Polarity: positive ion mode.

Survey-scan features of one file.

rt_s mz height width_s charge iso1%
1026 508.491 6.5e1 4 - -
1026 566.887 6.1e1 15 - -
1026 686.645 5.5e1 4 - -
1026 601.534 5.5e1 10 - -
1026 665.670 4.9e1 9 - -
1026 597.617 4.6e1 5 - -
1026 673.645 4.5e1 8 - -
1026 355.286 4.3e1 7 - -
1026 146.984 4.2e1 4 - -
1026 528.535 3.6e1 4 - -
1026 368.386 3.3e1 3 - -
1026 103.958 2.8e1 15 - -
1026 974.809 2.1e1 5 - -
1026 673.895 2.1e1 4 - -
1026 147.933 2.0e1 4 - -
1026 573.490 5.1e1 6 - -
1026 587.528 5.1e1 4 - -
1026 728.692 4.4e1 4 - -
1026 521.476 4.3e1 4 - -
1026 486.495 2.3e1 3 - -
1026 491.421 1.6e1 10 - -
1027 628.582 7.3e1 9 - -
1027 670.627 5.7e1 4 - -
1027 569.581 5.3e1 4 - -
1027 698.652 4.5e1 5 - -
1027 557.459 3.6e1 6 - -
1027 802.781 3.2e1 8 - -
1027 733.714 2.8e1 3 - -
1027 431.926 1.2e1 4 - -
1027 637.636 6.4e1 8 - -
1027 634.869 5.7e1 4 - -
1027 570.584 5.6e1 3 - -
1027 734.767 4.6e1 4 - -
1027 514.523 3.7e1 4 - -
1027 530.472 3.6e1 6 - -
1027 545.474 3.3e1 3 - -
1027 543.457 3.0e1 4 - -
1027 401.290 2.1e1 4 - -
1027 391.279 1.6e1 5 - -
1028 553.538 7.0e1 6 - -
1028 586.529 6.2e1 6 - -
1028 575.523 5.5e1 9 - -
1028 744.706 3.9e1 4 - -
1028 619.427 2.1e1 5 - -
1028 541.423 1.5e1 3 - -
1028 102.126 1.3e1 5 - -
1028 551.530 6.5e1 41 - -
1028 546.498 6.3e1 7 - -
1028 615.555 6.1e1 33 - -
1028 539.526 5.6e1 5 - -
1028 721.578 5.2e1 5 - -
1028 572.514 5.1e1 10 - -
1028 684.640 4.9e1 7 - -
1028 599.521 4.7e1 16 - -
1028 480.444 3.6e1 4 - -
1028 470.458 2.7e1 4 - -
1028 497.496 2.7e1 4 - -
1028 471.334 2.6e1 3 - -
1028 639.542 2.3e1 6 - -
1028 186.148 2.3e1 7 - -
1029 631.592 6.6e1 24 - -
1029 547.489 4.9e1 8 - -
1029 641.581 3.6e1 3 - -
1029 519.469 3.2e1 9 - -
1029 938.770 2.2e1 5 - -
1029 603.555 7.1e1 4 - -
1029 690.686 7.1e1 4 - -
1029 600.544 6.9e1 4 - -
1029 656.599 6.6e1 10 - -
1029 506.461 4.8e1 3 - -
1029 730.702 4.7e1 5 - -
1029 714.687 4.3e1 5 - -
1029 146.981 4.1e1 5 - -
1029 500.516 2.6e1 11 - -
1029 597.495 2.6e1 4 - -
1029 197.976 2.2e1 4 - -
1030 569.576 4.9e1 4 - -
1030 726.670 3.8e1 4 - -
1030 520.486 5.7e1 4 - -
1030 584.604 5.2e1 9 - -
1030 542.554 4.6e1 7 - -
1030 401.942 3.6e1 8 - -
1030 530.839 3.4e1 10 - -
1030 906.806 2.7e1 6 - -
1030 740.712 2.6e1 7 - -
1030 467.430 1.8e1 4 - -
1031 736.547 6.4e1 2 - -
1031 651.647 5.3e1 4 - -
1031 535.506 5.1e1 7 - -
1031 626.544 5.0e1 3 - -
1031 492.448 4.2e1 7 - -
1031 681.482 3.5e1 5 - -
1031 752.518 3.3e1 8 - -
1031 719.718 2.8e1 5 - -
1031 706.505 2.7e1 6 - -
1031 701.403 7.3e1 5 - -
1031 598.615 6.5e1 7 - -
1031 704.691 6.5e1 14 - -
1031 613.533 4.3e1 8 - -
1031 687.646 4.3e1 4 - -
1031 643.599 4.3e1 5 - -
1031 521.482 4.3e1 22 - -
1031 103.956 2.7e1 18 - -
1031 429.325 2.2e1 4 - -
1031 749.526 2.0e1 5 - -
1032 649.629 7.1e1 5 - -
1032 670.618 6.6e1 15 - -
1032 753.429 6.1e1 3 1 55
1032 645.613 6.0e1 14 - -
1032 744.513 4.3e1 7 - -
1032 146.983 4.1e1 10 - -
1032 509.492 3.6e1 5 - -
1032 706.703 7.3e1 5 - -
1032 665.660 5.7e1 9 - -
1032 629.568 5.3e1 4 - -
1032 675.658 4.8e1 5 - -
1032 571.483 4.1e1 7 - -
1033 686.658 7.3e1 3 - -
1033 642.592 7.2e1 6 - -
1033 619.589 6.5e1 5 - -
1033 747.529 5.0e1 5 - -
1033 613.550 4.3e1 5 - -
1033 1083.772 4.3e1 6 - -
1033 712.684 3.9e1 6 - -
1033 703.695 3.6e1 3 - -
1033 870.764 3.0e1 5 - -
1033 571.583 2.5e1 4 - -
1033 472.486 1.5e1 5 - -
1034 469.923 5.1e1 21 - -
1034 494.471 4.9e1 10 - -
1034 754.707 3.0e1 7 - -
1034 575.405 4.8e1 3 - -
1034 511.503 3.7e1 6 - -
1034 385.289 2.7e1 4 - -
1034 809.846 2.6e1 6 - -
1034 478.446 2.4e1 8 - -
1034 485.355 2.3e1 4 - -
1034 532.384 1.7e1 5 - -
1035 670.629 6.1e1 4 - -
1035 575.530 5.0e1 3 - -
1035 802.792 4.0e1 11 - -
1035 513.519 3.1e1 16 - -
1035 468.462 2.9e1 5 - -
1035 673.889 2.7e1 8 - -
1035 438.398 2.2e1 4 - -
1035 102.125 1.7e1 9 - -
1035 704.701 6.6e1 4 - -
1035 561.514 6.4e1 14 - -
1035 663.646 5.4e1 6 - -
1035 694.712 4.8e1 10 - -
1035 326.878 3.2e1 5 - -
1035 393.303 3.1e1 7 - -
1035 517.432 3.0e1 4 - -
1035 698.229 2.5e1 4 - -
1035 713.675 2.4e1 4 - -
1035 341.272 2.2e1 5 - -
1035 365.886 1.3e1 4 - -
1036 770.834 5.9e1 4 - -
1036 558.508 4.8e1 4 - -
1036 494.461 4.4e1 5 - -
1036 527.539 4.1e1 13 - -
1036 560.515 7.3e1 18 - -
1036 603.556 7.2e1 8 - -
1036 551.530 6.8e1 5 - -
1036 649.636 6.3e1 5 - -
1036 587.523 5.3e1 9 - -
1036 547.496 5.1e1 10 - -
1036 484.491 3.5e1 3 - -
1036 537.908 3.1e1 5 - -
1036 471.344 2.2e1 7 - -
1036 723.754 1.9e1 4 - -
1037 661.633 6.7e1 13 - -
1037 680.695 6.2e1 18 - -
1037 589.540 6.0e1 6 - -
1037 718.712 5.2e1 9 - -
1037 716.685 5.1e1 7 - -
1037 441.307 4.5e1 4 - -
1037 129.987 4.2e1 7 - -
1037 543.457 2.8e1 4 - -
1037 466.439 2.6e1 7 - -
1037 149.932 2.0e1 18 - -
1037 479.423 2.0e1 5 - -
1037 877.836 1.8e1 3 - -
1037 750.791 1.5e1 7 - -
1037 635.614 6.6e1 3 - -
1037 413.268 5.8e1 4 - -
1037 706.709 5.6e1 7 - -
1037 541.550 4.9e1 26 - -
1037 679.677 4.7e1 5 - -
1037 556.586 4.5e1 3 - -
1037 598.519 3.3e1 3 - -
1037 495.479 2.9e1 4 - -
1037 766.762 2.4e1 5 - -
1037 357.261 2.3e1 16 - -
1037 304.975 2.3e1 7 - -
1037 186.145 2.2e1 5 - -
1038 700.669 5.8e1 13 1 66
1038 716.700 4.8e1 11 - -
1038 523.510 4.4e1 4 - -
1038 684.203 3.4e1 7 - -
1038 666.822 2.4e1 4 - -
1038 407.333 1.9e1 4 - -
1038 136.018 1.5e1 4 - -
1038 617.560 7.4e1 4 - -
1038 702.856 6.3e1 8 - -
1038 641.576 4.5e1 3 - -
1038 575.400 4.3e1 4 - -
1038 500.503 2.6e1 6 - -
1038 532.368 2.5e1 3 - -
1038 877.852 2.0e1 4 - -
1038 485.491 1.8e1 5 - -
1038 197.974 1.6e1 9 - -
1038 705.520 1.4e1 4 - -
1039 563.526 7.0e1 16 - -
1039 539.527 6.0e1 10 - -
1039 687.648 5.0e1 3 - -
1039 728.703 4.6e1 7 - -
1039 762.780 2.5e1 3 - -
1039 938.744 2.2e1 11 - -
1039 541.444 2.1e1 4 - -
1039 577.542 7.4e1 5 - -
1039 355.280 4.9e1 10 1 34
1039 406.325 4.8e1 8 - -
1039 601.548 4.8e1 4 - -
1039 643.586 4.8e1 6 - -
1039 705.693 4.7e1 9 - -
1039 721.576 4.6e1 8 - -
1039 533.476 3.4e1 4 - -
1039 447.900 1.7e1 4 - -
1040 637.637 7.1e1 7 - -
1040 544.485 4.8e1 7 - -
1040 488.385 4.5e1 4 - -
1040 484.482 3.6e1 6 - -
1040 727.681 2.7e1 4 - -
1040 1074.728 2.3e1 6 - -
1040 186.150 2.3e1 9 - -
1040 147.930 2.2e1 11 - -
1040 945.836 1.5e1 4 - -
1040 559.484 4.5e1 4 - -
1040 570.602 4.4e1 3 - -
1040 146.979 3.5e1 5 - -
1040 492.453 3.4e1 5 - -
1040 357.262 1.9e1 8 - -
1041 546.500 6.5e1 11 - -
1041 651.656 6.2e1 8 - -
1041 537.515 6.0e1 26 - -
1041 612.541 4.1e1 5 - -
1041 715.679 3.5e1 4 - -
1041 519.469 3.5e1 5 - -
1041 611.515 2.6e1 4 - -
1041 598.819 2.2e1 6 - -
1041 611.620 6.7e1 9 - -
1041 686.654 6.5e1 7 - -
1041 639.655 4.6e1 4 - -
1041 733.730 3.7e1 4 - -
1041 742.493 3.5e1 5 - -
1041 605.899 3.4e1 5 - -
1041 503.418 1.9e1 5 - -
1042 520.479 6.3e1 18 - -
1042 691.690 5.1e1 3 - -
1042 530.829 2.9e1 4 - -
1042 870.785 2.8e1 7 - -
1042 697.633 2.5e1 5 - -
1042 243.944 2.1e1 6 - -
1042 656.613 6.9e1 8 - -
1042 570.478 4.4e1 4 - -
1042 732.732 4.0e1 3 - -
1043 546.491 6.7e1 11 - -
1043 684.636 6.0e1 16 - -
1043 572.508 6.0e1 11 - -
1043 670.623 5.8e1 12 - -
1043 555.559 5.3e1 5 - -
1043 906.826 3.7e1 5 - -
1043 450.405 2.2e1 6 - -
1043 571.594 2.2e1 10 - -
1043 449.375 2.0e1 3 - -
1043 536.879 1.3e1 6 - -
1043 677.670 5.9e1 3 - -
1043 558.494 5.7e1 6 - -
1043 338.345 4.8e1 6 - -
1043 573.511 4.7e1 13 - -
1043 744.726 3.8e1 3 - -
1043 464.424 2.6e1 3 - -
1043 136.023 1.6e1 6 - -
1044 589.542 6.8e1 22 - -
1044 539.539 6.2e1 4 - -
1044 506.469 5.2e1 15 - -
1044 730.698 4.1e1 4 - -
1044 466.427 3.3e1 6 - -
1044 575.409 2.7e1 4 - -
1044 479.432 2.1e1 5 - -
1044 423.344 1.3e1 4 - -
1044 704.693 6.8e1 12 - -
1044 520.487 6.4e1 10 - -
1044 583.603 5.4e1 5 - -
1044 494.463 4.8e1 3 - -
1044 734.771 4.6e1 6 - -
1044 515.413 3.3e1 7 - -
1044 470.464 3.2e1 4 - -
1044 102.089 2.6e1 8 - -
1044 170.093 1.5e1 5 - -
1044 541.423 1.5e1 5 - -
1045 634.877 7.0e1 24 - -
1045 597.602 6.4e1 4 - -
1045 561.508 6.4e1 4 - -
1045 625.640 5.8e1 6 - -
1045 728.721 5.0e1 4 - -
1045 558.504 4.9e1 4 - -
1045 698.654 4.8e1 3 - -
1045 511.498 4.7e1 5 - -
1045 906.813 4.7e1 4 - -
1045 695.709 3.0e1 3 - -
1045 452.411 2.6e1 7 - -
1045 1042.812 2.1e1 5 - -
1045 462.396 1.6e1 4 - -
1045 689.673 5.1e1 14 - -
1045 587.518 5.0e1 5 - -
1045 701.655 3.8e1 7 - -
1045 530.839 3.3e1 4 - -
1046 838.836 4.8e1 9 - -
1046 679.688 4.7e1 10 - -
1046 555.565 3.9e1 3 - -
1046 663.458 3.9e1 6 - -
1046 507.470 3.5e1 12 - -
1046 605.893 3.3e1 5 - -
1046 468.456 2.9e1 4 - -
1046 491.433 1.8e1 6 - -
1046 472.478 1.7e1 4 - -
1046 424.395 1.6e1 4 - -
1046 635.868 1.6e1 3 - -
1046 939.763 1.4e1 7 - -
1046 586.534 7.0e1 10 - -
1046 500.511 2.9e1 3 - -
1046 486.498 2.6e1 8 - -
1047 563.521 6.2e1 6 - -
1047 533.478 4.4e1 6 - -
1047 763.507 3.5e1 4 - -
1047 537.908 3.4e1 8 - -
1047 313.230 2.2e1 5 - -
1047 600.545 7.2e1 16 - -
1047 691.680 5.0e1 5 - -
1047 129.989 4.2e1 30 - -
1047 809.863 3.1e1 18 - -
1047 611.502 2.7e1 4 - -
1048 686.645 6.9e1 5 - -
1048 598.590 5.1e1 4 - -
1048 523.498 4.5e1 10 - -
1048 492.452 3.8e1 4 - -
1048 671.611 3.7e1 8 - -
1048 527.538 3.6e1 4 - -
1048 452.422 2.5e1 6 - -
1048 408.347 1.7e1 7 - -
1048 510.496 7.2e1 9 - -
1048 551.535 6.7e1 10 - -
1048 656.610 6.5e1 4 - -
1048 716.692 5.9e1 19 - -
1048 443.339 4.4e1 5 - -
1048 149.931 1.8e1 16 - -
1049 553.540 6.5e1 5 - -
1049 734.763 4.9e1 2 - -
1049 547.490 4.3e1 8 - -
1049 406.323 3.6e1 4 - -
1049 478.432 3.2e1 6 - -
1049 745.722 2.2e1 4 - -
1049 637.644 6.3e1 6 - -
1049 549.514 6.0e1 30 - -
1049 718.715 5.7e1 5 - -
1049 146.981 4.1e1 7 - -
1049 1006.742 2.5e1 2 - -
1049 664.479 1.6e1 4 - -
1050 663.657 6.5e1 6 - -
1050 532.477 5.3e1 5 - -
1050 599.524 4.6e1 4 - -
1050 728.713 4.6e1 4 - -
1050 487.365 4.5e1 4 - -
1050 643.584 4.4e1 4 - -
1050 338.339 4.2e1 9 - -
1050 724.671 4.1e1 8 - -
1050 482.467 3.3e1 8 - -
1050 456.461 3.0e1 7 - -
1050 740.689 2.8e1 9 - -
1050 105.954 1.5e1 4 - -
1050 553.550 7.1e1 6 - -
1050 634.873 6.7e1 6 - -
1050 539.534 6.2e1 7 - -
1050 559.487 4.2e1 4 - -
1050 906.833 3.3e1 7 - -
1051 631.583 6.3e1 7 - -
1051 601.533 6.2e1 13 - -
1051 706.701 5.4e1 10 - -
1051 535.508 5.0e1 3 - -
1051 484.483 4.0e1 7 - -
1051 407.321 2.5e1 3 - -
1051 147.935 2.0e1 4 - -
1051 569.457 2.0e1 3 - -
1051 438.403 1.9e1 3 - -
1051 601.517 7.2e1 6 - -
1051 677.665 6.1e1 8 - -
1051 659.621 6.0e1 13 - -
1051 406.334 4.6e1 11 - -
